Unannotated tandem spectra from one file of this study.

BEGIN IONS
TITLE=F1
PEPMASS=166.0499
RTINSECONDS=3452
121.029 4
148.039 11
149.023 100
END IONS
